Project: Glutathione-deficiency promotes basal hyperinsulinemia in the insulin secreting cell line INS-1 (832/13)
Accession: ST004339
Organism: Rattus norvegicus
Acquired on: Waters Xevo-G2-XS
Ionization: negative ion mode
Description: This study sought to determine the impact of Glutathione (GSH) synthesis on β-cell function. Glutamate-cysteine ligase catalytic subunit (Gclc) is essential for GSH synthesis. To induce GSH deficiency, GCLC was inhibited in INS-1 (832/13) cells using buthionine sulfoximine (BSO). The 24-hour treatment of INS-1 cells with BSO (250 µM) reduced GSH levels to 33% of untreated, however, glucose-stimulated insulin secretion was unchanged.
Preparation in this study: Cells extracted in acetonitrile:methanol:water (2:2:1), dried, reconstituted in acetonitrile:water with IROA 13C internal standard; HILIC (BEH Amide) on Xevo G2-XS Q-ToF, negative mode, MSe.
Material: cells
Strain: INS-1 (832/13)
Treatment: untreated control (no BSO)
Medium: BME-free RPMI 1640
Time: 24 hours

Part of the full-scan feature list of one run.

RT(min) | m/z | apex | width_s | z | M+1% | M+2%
7.07 | 837.404 | 1.3e4 | 3 | 2 | 88 | -
7.07 | 441.970 | 1.3e4 | 2 | 1 | 26 | -
7.07 | 952.096 | 6.2e3 | 2 | - | - | -
7.07 | 478.790 | 5.9e3 | 2 | - | - | -
7.07 | 449.134 | 5.8e3 | 3 | 1 | 22 | -
7.07 | 260.872 | 1.8e4 | 3 | - | - | -
7.07 | 298.859 | 8.3e3 | 2 | - | - | -
7.07 | 584.911 | 7.9e3 | 3 | - | - | -
7.09 | 421.369 | 3.3e4 | 2 | - | - | -
7.09 | 323.355 | 3.1e4 | 3 | - | - | -
7.09 | 345.008 | 1.1e4 | 3 | - | - | -
7.09 | 647.323 | 4.6e4 | 2 | - | - | -
7.09 | 707.032 | 3.6e4 | 3 | 1 | 22 | -
7.09 | 671.012 | 3.1e4 | 3 | 1 | 21 | 8
7.09 | 526.108 | 1.5e4 | 4 | 1 | 13 | -
7.09 | 306.048 | 1.4e4 | 2 | - | - | -
7.09 | 267.016 | 1.3e4 | 3 | - | - | -
7.09 | 647.531 | 9.6e3 | 1 | - | - | -
7.09 | 293.135 | 6.6e3 | 4 | - | - | -
7.09 | 210.999 | 5.8e3 | 4 | - | - | -
7.09 | 461.000 | 5.2e3 | 3 | 1 | 18 | -
7.09 | 389.048 | 5.2e3 | 3 | - | - | -
7.10 | 382.995 | 5.0e4 | 3 | 1 | 13 | -
7.10 | 129.018 | 3.5e4 | 3 | 1 | 6 | -
7.10 | 173.009 | 2.9e4 | 2 | 1 | 9 | -
7.10 | 689.019 | 2.5e4 | 3 | 1 | 25 | 12
7.10 | 463.014 | 1.5e4 | 1 | - | - | -
7.10 | 535.036 | 1.2e4 | 3 | 1 | 18 | -
7.10 | 522.979 | 1.1e4 | 2 | 1 | 18 | -
7.10 | 111.008 | 1.0e4 | 3 | - | - | -
7.10 | 85.028 | 8.6e3 | 3 | - | - | -
7.10 | 424.050 | 6.9e4 | 1 | 1 | 16 | 9
7.10 | 401.005 | 6.0e4 | 3 | 1 | 14 | -
7.10 | 1169.551 | 3.8e4 | 2 | 1 | 52 | 16
7.10 | 584.267 | 1.9e4 | 3 | 2 | 65 | -
7.10 | 537.096 | 1.6e4 | 2 | - | - | -
7.10 | 365.120 | 1.3e4 | 2 | 1 | 18 | -
7.10 | 580.105 | 1.1e4 | 2 | 1 | 30 | -
7.10 | 833.752 | 8.7e3 | 3 | 3 | 126 | -
7.10 | 564.121 | 7.7e3 | 3 | - | - | -
7.10 | 478.982 | 7.7e3 | 2 | - | - | -
7.10 | 325.184 | 6.8e3 | 4 | - | - | -
7.10 | 615.118 | 6.5e3 | 3 | - | - | -
7.10 | 237.093 | 5.3e3 | 2 | - | - | -
7.11 | 291.084 | 6.4e4 | 2 | - | - | -
7.11 | 294.082 | 2.9e4 | 2 | 1 | 11 | -
7.11 | 604.058 | 2.2e4 | 2 | 1 | 17 | -
7.11 | 133.013 | 8.4e3 | 4 | - | - | -
7.11 | 136.963 | 7.4e3 | 3 | - | - | -
7.11 | 191.019 | 7.0e3 | 3 | - | - | -
7.11 | 538.153 | 6.9e3 | 1 | - | - | -
7.11 | 434.141 | 5.9e3 | 1 | - | - | -
7.11 | 132.029 | 5.9e3 | 2 | - | - | -
7.12 | 480.972 | 2.0e4 | 1 | - | - | -
7.12 | 487.100 | 1.3e4 | 2 | 1 | 15 | -
7.12 | 619.066 | 6.0e3 | 3 | - | - | -
7.12 | 98.954 | 1.2e4 | 2 | - | - | -
7.12 | 79.956 | 6.9e3 | 2 | - | - | -
7.13 | 239.173 | 6.0e4 | 9 | - | - | -
7.13 | 174.946 | 5.3e4 | 18 | - | - | -
7.13 | 240.895 | 4.2e4 | 2 | - | - | -
7.13 | 239.898 | 1.7e4 | 1 | - | - | -
7.13 | 220.882 | 1.2e4 | 3 | - | - | -
7.13 | 542.926 | 2.9e4 | 2 | 1 | 12 | 7
7.13 | 406.092 | 2.2e4 | 3 | - | - | -
7.13 | 306.075 | 1.2e4 | 3 | - | - | -
7.13 | 394.845 | 9.5e3 | 9 | - | - | -
7.13 | 585.321 | 8.2e3 | 1 | - | - | -
7.13 | 386.836 | 7.1e3 | 1 | - | - | -
7.13 | 338.915 | 6.2e3 | 2 | 1 | 19 | -
7.13 | 473.081 | 5.6e3 | 2 | 1 | 17 | -
7.13 | 360.813 | 5.5e3 | 3 | - | - | -
7.14 | 254.911 | 6.6e4 | 9 | 1 | 5 | -
7.14 | 474.812 | 4.1e4 | 3 | 1 | 8 | 9
7.14 | 336.873 | 3.8e4 | 4 | - | - | -
7.14 | 496.784 | 8.2e3 | 3 | - | - | -
7.14 | 707.000 | 6.6e3 | 2 | - | - | -
7.14 | 654.755 | 6.1e3 | 3 | - | - | -
7.14 | 447.794 | 6.0e3 | 3 | 1 | 47 | -
7.14 | 376.834 | 3.3e4 | 4 | - | - | -
7.14 | 216.928 | 3.3e4 | 3 | - | - | -
7.14 | 426.817 | 3.0e4 | 3 | 1 | 20 | -
7.14 | 358.825 | 1.8e4 | 4 | - | - | -
7.14 | 314.901 | 1.7e4 | 3 | - | - | -
7.14 | 237.901 | 1.2e4 | 7 | - | - | -
7.14 | 320.905 | 9.1e3 | 3 | 1 | 12 | -
7.14 | 154.027 | 7.5e3 | 3 | - | - | -
7.15 | 436.826 | 6.3e4 | 3 | 1 | 5 | -
7.15 | 415.218 | 5.8e4 | 3 | - | - | -
7.15 | 198.917 | 3.7e4 | 7 | - | - | -
7.15 | 471.902 | 3.3e4 | 2 | 1 | 8 | -
7.15 | 218.890 | 2.1e4 | 5 | 1 | 5 | -
7.15 | 438.791 | 1.9e4 | 3 | 1 | 11 | 11
7.15 | 691.801 | 1.4e4 | 2 | - | - | -
7.15 | 299.858 | 1.2e4 | 3 | - | - | -
7.15 | 300.859 | 1.2e4 | 4 | - | - | -
7.15 | 498.847 | 1.2e4 | 3 | 1 | 13 | 11
7.15 | 656.725 | 1.1e4 | 3 | 1 | 15 | -
7.15 | 456.802 | 9.7e3 | 3 | - | - | -
7.15 | 536.767 | 8.4e3 | 3 | - | - | -
7.15 | 267.880 | 8.0e3 | 5 | - | - | -
7.15 | 80.962 | 6.5e3 | 6 | - | - | -
7.15 | 554.777 | 7.0e4 | 3 | 1 | 8 | 12
7.15 | 652.753 | 6.1e4 | 3 | 1 | 8 | -
7.15 | 418.880 | 5.9e4 | 3 | 1 | 13 | 9
7.15 | 177.176 | 5.8e4 | 5 | - | - | -
7.15 | 444.951 | 2.9e4 | 3 | 1 | 11 | -
7.15 | 335.878 | 1.3e4 | 5 | - | - | -
7.15 | 516.859 | 9.3e3 | 3 | 1 | 17 | -
7.15 | 416.307 | 8.6e3 | 2 | - | - | -
7.15 | 416.060 | 7.7e3 | 2 | - | - | -
7.15 | 79.546 | 7.5e3 | 3 | - | - | -
7.15 | 505.986 | 6.6e3 | 6 | - | - | -
7.15 | 386.833 | 6.6e3 | 2 | 2 | 24 | -
7.15 | 180.971 | 6.5e3 | 4 | - | - | -
7.15 | 412.867 | 5.9e3 | 3 | - | - | -
7.15 | 177.815 | 5.2e3 | 4 | - | - | -
7.16 | 698.286 | 7.6e3 | 3 | - | - | -
7.16 | 918.190 | 7.5e3 | 2 | 1 | 35 | -
7.16 | 400.871 | 6.8e3 | 3 | - | - | -
7.16 | 377.832 | 5.4e3 | 6 | - | - | -
7.16 | 572.789 | 5.1e3 | 3 | - | - | -
7.16 | 600.559 | 1.1e4 | 2 | - | - | -
7.16 | 241.013 | 7.8e3 | 3 | - | - | -
7.16 | 338.850 | 6.2e3 | 3 | - | - | -
7.17 | 259.020 | 2.6e4 | 3 | 1 | 7 | -
7.17 | 178.939 | 2.2e4 | 5 | - | - | -
7.17 | 497.100 | 3.5e4 | 3 | 1 | 18 | 10
7.17 | 396.835 | 9.3e3 | 3 | - | - | -
7.17 | 177.939 | 5.3e3 | 5 | - | - | -
7.17 | 362.951 | 5.3e3 | 5 | - | - | -
7.18 | 300.048 | 1.7e4 | 3 | 1 | 11 | -
7.18 | 649.826 | 1.3e4 | 3 | - | - | -
7.18 | 426.938 | 8.0e3 | 3 | - | - | -
7.18 | 640.962 | 7.5e3 | 3 | 1 | 18 | -
7.18 | 551.847 | 5.5e3 | 3 | - | - | -
7.18 | 290.087 | 7.9e4 | 3 | - | - | -
7.18 | 509.987 | 4.3e4 | 3 | 1 | 15 | 6
7.18 | 370.050 | 2.3e4 | 2 | 1 | 13 | -
7.18 | 331.949 | 2.1e4 | 3 | 1 | 9 | -
7.18 | 613.392 | 2.1e4 | 2 | - | - | -
7.18 | 429.926 | 1.5e4 | 3 | 1 | 13 | 14
7.18 | 491.974 | 1.2e4 | 3 | 1 | 22 | -
7.18 | 340.905 | 1.1e4 | 2 | - | - | -
7.18 | 569.859 | 1.1e4 | 3 | 1 | 18 | -
7.18 | 349.961 | 8.1e3 | 3 | 1 | 12 | -
7.18 | 640.967 | 7.9e3 | 3 | 1 | 18 | -
7.18 | 313.938 | 7.7e3 | 3 | - | - | -
7.18 | 354.879 | 6.8e3 | 2 | - | - | -
7.18 | 411.915 | 6.8e3 | 3 | - | - | -
7.19 | 318.860 | 4.1e4 | 2 | - | - | -
7.19 | 112.050 | 1.8e4 | 2 | 1 | 6 | -
7.19 | 271.984 | 1.6e4 | 2 | - | - | -
7.19 | 329.986 | 1.4e4 | 3 | - | - | -
7.19 | 482.960 | 1.2e4 | 3 | 1 | 13 | -
7.19 | 447.938 | 1.1e4 | 3 | 1 | 12 | 18
7.19 | 421.064 | 1.1e4 | 2 | - | - | -
7.19 | 367.971 | 1.0e4 | 3 | 1 | 13 | -
7.19 | 156.935 | 9.8e3 | 7 | - | - | -
7.19 | 480.981 | 9.4e3 | 2 | 1 | 17 | -
7.19 | 273.073 | 8.1e3 | 2 | - | - | -
7.19 | 699.350 | 6.5e3 | 2 | 1 | 38 | -
7.19 | 210.027 | 4.4e4 | 2 | 1 | 5 | -
7.19 | 192.017 | 1.4e4 | 3 | - | - | -
7.19 | 449.132 | 7.0e3 | 5 | 1 | 21 | -
7.20 | 97.067 | 1.3e4 | 2 | - | - | -
7.21 | 347.032 | 5.1e4 | 5 | 1 | 9 | -
7.21 | 540.052 | 2.9e4 | 3 | - | - | -
7.21 | 445.051 | 2.5e4 | 2 | 1 | 12 | -
7.21 | 298.068 | 1.2e4 | 3 | 1 | 18 | -
7.21 | 264.107 | 7.8e3 | 3 | - | - | -
7.21 | 338.916 | 5.4e3 | 6 | - | - | -
7.22 | 308.098 | 6.2e4 | 3 | 1 | 11 | 2
7.22 | 188.055 | 2.0e4 | 3 | 1 | 9 | -
7.22 | 170.045 | 6.0e3 | 3 | - | - | -
7.23 | 433.132 | 1.3e4 | 4 | 1 | 22 | -
7.23 | 225.006 | 8.2e3 | 2 | - | - | -
7.24 | 335.156 | 2.7e4 | 4 | 1 | 14 | -
7.24 | 215.114 | 1.3e4 | 3 | - | - | -
7.24 | 410.027 | 5.8e3 | 3 | 1 | 18 | -
7.24 | 621.085 | 5.4e3 | 4 | - | - | -
7.24 | 317.056 | 3.0e4 | 3 | 1 | 10 | 6
7.24 | 566.362 | 2.5e4 | 2 | - | - | -
7.24 | 282.027 | 1.2e4 | 3 | - | - | -
7.25 | 403.198 | 3.8e4 | 2 | 1 | 5 | -
7.25 | 282.557 | 1.2e4 | 6 | - | - | -
7.25 | 588.105 | 1.1e4 | 5 | 1 | 24 | -
7.25 | 403.359 | 9.8e3 | 2 | - | - | -
7.25 | 541.038 | 8.9e3 | 3 | 1 | 20 | -
7.25 | 566.556 | 7.3e3 | 2 | - | - | -
7.25 | 237.090 | 6.8e3 | 6 | - | - | -
7.25 | 565.287 | 3.5e4 | 2 | - | - | -
7.25 | 384.983 | 1.5e4 | 3 | - | - | -
7.25 | 420.198 | 1.2e4 | 3 | 1 | 23 | -
7.25 | 365.119 | 1.2e4 | 3 | 1 | 15 | -
7.25 | 565.481 | 7.6e3 | 2 | - | - | -
7.25 | 587.028 | 7.3e3 | 3 | - | - | -
7.25 | 248.970 | 7.2e3 | 6 | - | - | -
7.25 | 241.009 | 5.7e3 | 2 | - | - | -
7.26 | 325.034 | 5.2e4 | 2 | 1 | 10 | 6
7.28 | 796.054 | 9.5e3 | 3 | 3 | 140 | -
7.28 | 234.910 | 8.8e3 | 3 | - | - | -
7.28 | 1194.591 | 3.7e4 | 3 | 2 | 131 | -
7.28 | 360.104 | 8.4e3 | 2 | 1 | 20 | -
7.29 | 1159.071 | 6.8e3 | 3 | 2 | 127 | -
7.29 | 580.174 | 5.9e3 | 3 | 1 | 34 | 18
7.30 | 380.058 | 2.3e4 | 2 | 1 | 14 | 15
7.30 | 646.084 | 1.9e4 | 3 | 1 | 22 | 15
7.30 | 219.976 | 1.3e4 | 3 | - | - | -
7.30 | 285.071 | 9.7e3 | 3 | - | - | -
7.30 | 279.944 | 8.6e3 | 3 | - | - | -
7.30 | 424.047 | 3.0e4 | 3 | 1 | 17 | -
7.30 | 217.988 | 6.7e3 | 4 | - | - | -
7.30 | 281.027 | 5.8e3 | 2 | - | - | -
7.31 | 291.394 | 2.6e4 | 3 | - | - | -
7.31 | 247.093 | 1.5e4 | 3 | - | - | -
7.31 | 259.970 | 8.0e3 | 4 | - | - | -
7.31 | 329.028 | 3.2e4 | 4 | 1 | 13 | 4
7.31 | 427.007 | 7.5e3 | 3 | - | - | -
7.31 | 457.156 | 5.2e3 | 3 | 1 | 30 | -
7.32 | 389.050 | 3.9e4 | 3 | 1 | 12 | -
7.32 | 401.051 | 1.2e4 | 3 | 1 | 15 | -
7.32 | 778.152 | 9.8e3 | 3 | 1 | 34 | -
7.32 | 388.568 | 8.1e3 | 2 | - | - | -
7.32 | 959.467 | 6.8e3 | 3 | 2 | 100 | -
7.32 | 918.431 | 5.3e3 | 3 | 2 | 69 | -
7.32 | 274.055 | 9.5e3 | 3 | - | - | -
7.32 | 619.071 | 7.0e3 | 3 | 1 | 29 | -
7.32 | 422.140 | 6.4e3 | 4 | 1 | 25 | -
7.34 | 453.072 | 3.1e4 | 3 | 1 | 17 | 11
7.34 | 333.093 | 2.4e4 | 2 | 1 | 13 | -
7.34 | 315.083 | 1.8e4 | 2 | 1 | 24 | -
7.34 | 381.114 | 1.5e4 | 3 | - | - | -
7.35 | 346.088 | 1.3e4 | 2 | 1 | 15 | -
7.35 | 239.046 | 1.1e4 | 3 | - | - | -
7.35 | 463.166 | 6.0e3 | 3 | 1 | 20 | -
7.35 | 328.076 | 5.8e3 | 2 | - | - | -
7.35 | 241.009 | 1.4e4 | 5 | - | - | -
7.35 | 212.223 | 1.0e4 | 35 | - | - | -
7.36 | 524.111 | 2.5e4 | 3 | 1 | 21 | 13
7.37 | 271.057 | 5.4e4 | 2 | 1 | 10 | -
7.37 | 289.064 | 2.1e4 | 3 | - | - | -
7.37 | 314.880 | 1.6e4 | 12 | - | - | -
7.37 | 386.117 | 5.7e3 | 3 | - | - | -
7.37 | 502.097 | 5.3e3 | 2 | 1 | 28 | -
7.37 | 296.869 | 2.7e4 | 6 | - | - | -
7.37 | 228.051 | 2.6e4 | 2 | 1 | 10 | -
7.37 | 289.068 | 2.0e4 | 3 | 1 | 15 | -
7.37 | 325.183 | 1.9e4 | 11 | 1 | 19 | -
7.37 | 246.061 | 1.7e4 | 3 | - | - | -
7.37 | 404.129 | 1.3e4 | 2 | - | - | -
7.37 | 374.846 | 8.5e3 | 6 | 1 | 14 | 28
7.37 | 339.198 | 6.2e3 | 11 | 1 | 24 | -
7.37 | 483.083 | 5.3e3 | 2 | - | - | -
7.38 | 877.323 | 2.1e4 | 2 | 1 | 40 | 12
7.38 | 536.110 | 1.9e4 | 2 | 1 | 24 | -
7.38 | 234.914 | 1.7e4 | 8 | - | - | -
7.38 | 383.075 | 1.5e4 | 3 | 1 | 18 | -
7.38 | 311.167 | 1.1e4 | 10 | 1 | 21 | 8
7.38 | 248.970 | 8.3e3 | 5 | - | - | -
7.38 | 356.989 | 2.5e4 | 3 | 1 | 8 | 7
7.38 | 380.941 | 5.7e3 | 2 | - | - | -
7.39 | 519.050 | 1.2e4 | 2 | 1 | 15 | -
7.39 | 188.055 | 7.7e3 | 2 | 1 | 10 | -
7.39 | 712.761 | 1.3e4 | 2 | 2 | 71 | -
7.39 | 378.095 | 1.2e4 | 4 | 1 | 20 | -
7.40 | 322.993 | 2.7e4 | 2 | - | - | -
7.40 | 405.079 | 9.0e3 | 3 | 1 | 22 | 10
7.40 | 545.978 | 2.4e4 | 2 | 1 | 12 | -
7.40 | 442.011 | 9.6e3 | 3 | - | - | -
7.40 | 505.993 | 7.6e3 | 3 | - | - | -
7.40 | 565.952 | 5.1e3 | 2 | - | - | -
7.41 | 243.019 | 5.2e4 | 2 | - | - | -
7.41 | 448.003 | 4.0e4 | 3 | 1 | 9 | 3
7.41 | 853.054 | 3.4e4 | 2 | 1 | 22 | 7
7.41 | 875.034 | 1.1e4 | 2 | 1 | 30 | -
7.41 | 272.958 | 6.5e3 | 3 | - | - | -
7.41 | 467.978 | 1.5e4 | 3 | 1 | 17 | -
7.41 | 134.046 | 9.9e3 | 3 | - | - | -
7.41 | 485.986 | 9.7e3 | 3 | 1 | 19 | -
7.41 | 1023.493 | 5.9e3 | 3 | 2 | 102 | -
7.42 | 427.403 | 6.1e4 | 3 | - | - | -
7.42 | 503.999 | 3.3e4 | 3 | 1 | 15 | -
7.42 | 390.113 | 2.6e4 | 4 | 1 | 17 | -
7.42 | 427.610 | 2.2e4 | 3 | - | - | -
7.42 | 372.103 | 1.5e4 | 3 | 1 | 20 | -
7.42 | 262.058 | 1.4e4 | 3 | - | - | -
7.42 | 404.054 | 8.0e3 | 2 | - | - | -
7.42 | 386.049 | 7.6e3 | 2 | - | - | -
7.42 | 430.033 | 6.1e3 | 3 | - | - | -
7.42 | 428.621 | 5.6e3 | 2 | - | - | -
7.42 | 244.045 | 1.3e4 | 2 | - | - | -
7.42 | 328.044 | 1.1e4 | 3 | - | - | -
7.42 | 430.039 | 7.3e3 | 2 | - | - | -
7.43 | 629.136 | 1.5e4 | 2 | 1 | 27 | -
7.43 | 631.065 | 9.2e3 | 3 | 1 | 20 | -
7.43 | 128.034 | 6.7e3 | 13 | - | - | -
7.43 | 814.138 | 5.5e3 | 3 | 1 | 29 | -
7.44 | 561.106 | 1.9e4 | 3 | 1 | 28 | -
7.44 | 440.138 | 1.3e4 | 3 | 1 | 20 | -
7.44 | 537.180 | 1.2e4 | 2 | 1 | 33 | 12
7.44 | 467.087 | 9.9e3 | 2 | 1 | 18 | -
7.44 | 408.123 | 4.3e4 | 3 | 1 | 15 | 5
7.44 | 346.055 | 3.0e4 | 3 | 1 | 13 | -
7.44 | 276.072 | 1.6e4 | 2 | - | - | -
7.44 | 187.107 | 1.3e4 | 4 | - | - | -
7.44 | 146.045 | 1.1e4 | 5 | 1 | 8 | -
7.44 | 351.105 | 1.0e4 | 3 | - | - | -
7.44 | 1158.288 | 6.4e3 | 3 | 1 | 41 | -
7.44 | 268.051 | 5.8e3 | 3 | - | - | -
7.45 | 307.150 | 2.8e4 | 4 | - | - | -
7.45 | 396.051 | 1.5e4 | 3 | - | - | -
7.45 | 463.170 | 1.2e4 | 3 | - | - | -
7.45 | 204.048 | 9.0e3 | 6 | - | - | -
7.45 | 306.076 | 8.6e3 | 5 | - | - | -
7.45 | 376.099 | 8.1e3 | 3 | - | - | -
7.45 | 96.968 | 5.0e4 | 7 | - | - | -
7.45 | 182.058 | 4.1e4 | 6 | 1 | 6 | -
7.45 | 628.157 | 2.8e4 | 3 | - | - | -
7.45 | 122.983 | 2.2e4 | 4 | - | - | -
7.45 | 477.188 | 1.9e4 | 7 | 1 | 20 | -
7.45 | 174.040 | 1.5e4 | 4 | - | - | -
7.45 | 290.086 | 1.3e4 | 3 | - | - | -
7.45 | 1195.369 | 1.1e4 | 3 | 1 | 43 | 12
7.45 | 811.223 | 9.0e3 | 3 | - | - | -
7.45 | 646.167 | 8.8e3 | 4 | 1 | 19 | -
7.45 | 168.276 | 7.9e3 | 3 | - | - | -
7.45 | 293.134 | 7.6e3 | 4 | - | - | -
7.45 | 445.090 | 6.8e3 | 3 | - | - | -
7.45 | 994.294 | 5.2e3 | 3 | 1 | 32 | -
7.45 | 217.082 | 5.2e3 | 3 | - | - | -
7.46 | 308.098 | 6.0e4 | 4 | 1 | 12 | 3
7.46 | 829.235 | 1.7e4 | 3 | 1 | 23 | 7
7.46 | 1012.300 | 1.6e4 | 3 | 1 | 26 | 9
7.46 | 565.137 | 9.2e3 | 3 | - | - | -
7.46 | 274.072 | 8.4e3 | 3 | - | - | -
7.46 | 246.058 | 5.4e3 | 4 | - | - | -
7.46 | 228.063 | 3.6e4 | 4 | 1 | 7 | -
7.46 | 133.012 | 8.5e3 | 8 | - | - | -
7.46 | 186.039 | 8.1e3 | 6 | - | - | -
7.46 | 867.885 | 7.0e3 | 3 | 2 | 90 | -
7.46 | 362.052 | 6.9e3 | 2 | - | - | -
7.46 | 286.058 | 6.9e3 | 6 | - | - | -
7.46 | 292.066 | 5.4e3 | 5 | - | - | -
7.46 | 300.126 | 5.4e3 | 3 | - | - | -
7.47 | 316.084 | 4.6e4 | 6 | 1 | 13 | -
7.47 | 315.097 | 3.6e4 | 4 | - | - | -
7.47 | 237.090 | 1.9e4 | 7 | 1 | 11 | -
7.47 | 288.087 | 1.8e4 | 4 | - | - | -
7.47 | 314.103 | 6.8e3 | 4 | - | - | -
7.47 | 438.134 | 6.1e3 | 4 | 1 | 24 | -
7.48 | 184.984 | 3.2e4 | 3 | - | - | -
7.48 | 275.086 | 5.5e4 | 3 | - | - | -
7.48 | 301.071 | 8.0e3 | 7 | - | - | -
7.48 | 285.120 | 7.8e3 | 2 | - | - | -
7.49 | 1005.164 | 1.2e4 | 4 | 3 | 179 | -
7.49 | 148.964 | 2.7e4 | 3 | - | - | -
7.49 | 166.974 | 2.6e4 | 3 | - | - | -
7.49 | 226.942 | 1.2e4 | 2 | - | - | -
7.49 | 205.035 | 1.1e4 | 4 | - | - | -
7.49 | 156.934 | 6.4e3 | 4 | - | - | -
7.50 | 725.177 | 1.2e4 | 3 | 1 | 39 | 18
7.50 | 244.951 | 8.2e3 | 3 | - | - | -
7.50 | 304.115 | 6.4e3 | 3 | - | - | -
7.51 | 210.989 | 1.1e4 | 3 | - | - | -
7.51 | 145.096 | 9.3e3 | 6 | - | - | -
7.51 | 338.135 | 7.1e3 | 2 | - | - | -
7.52 | 154.974 | 2.3e4 | 3 | - | - | -
7.52 | 453.076 | 1.2e4 | 3 | 1 | 18 | 12
7.52 | 214.940 | 5.7e3 | 3 | - | - | -
7.52 | 1179.579 | 3.3e4 | 3 | 2 | 133 | -
7.52 | 132.029 | 2.1e4 | 8 | - | - | -
7.52 | 786.045 | 1.1e4 | 3 | 3 | 124 | -
7.52 | 453.072 | 1.0e4 | 3 | 1 | 20 | 14
7.52 | 431.144 | 5.8e3 | 3 | - | - | -
7.53 | 482.100 | 3.2e4 | 2 | 1 | 17 | 10
7.53 | 136.963 | 8.4e3 | 20 | - | - | -
7.53 | 429.126 | 2.1e4 | 2 | 1 | 20 | -
7.53 | 203.102 | 1.1e4 | 5 | - | - | -
7.53 | 236.901 | 7.3e3 | 3 | - | - | -
7.53 | 362.118 | 6.2e3 | 3 | - | - | -
7.54 | 421.146 | 4.1e4 | 2 | 1 | 19 | -
7.54 | 380.676 | 3.8e4 | 3 | 2 | 35 | -
7.54 | 407.130 | 2.6e4 | 2 | 1 | 18 | 9
7.54 | 606.075 | 2.3e4 | 3 | 1 | 23 | 6
7.54 | 320.655 | 9.9e3 | 3 | 2 | 43 | -
7.54 | 609.077 | 8.8e3 | 3 | 1 | 30 | -
7.54 | 642.318 | 8.3e3 | 3 | 1 | 36 | -
7.54 | 850.073 | 7.4e3 | 2 | 3 | 120 | -
7.54 | 234.914 | 7.2e3 | 2 | - | - | -
7.55 | 243.061 | 2.9e4 | 3 | - | - | -
7.55 | 244.045 | 1.6e4 | 2 | - | - | -
7.55 | 601.294 | 1.0e4 | 2 | 1 | 28 | -
7.55 | 438.022 | 5.2e3 | 3 | - | - | -
7.55 | 405.116 | 1.4e4 | 2 | 1 | 23 | -
7.55 | 423.128 | 5.6e3 | 3 | - | - | -
7.56 | 751.332 | 1.0e4 | 3 | 2 | 80 | -
7.56 | 424.139 | 1.3e4 | 4 | 1 | 18 | -
7.56 | 318.092 | 9.5e3 | 5 | - | - | -
7.57 | 173.007 | 7.2e4 | 9 | 1 | 6 | -
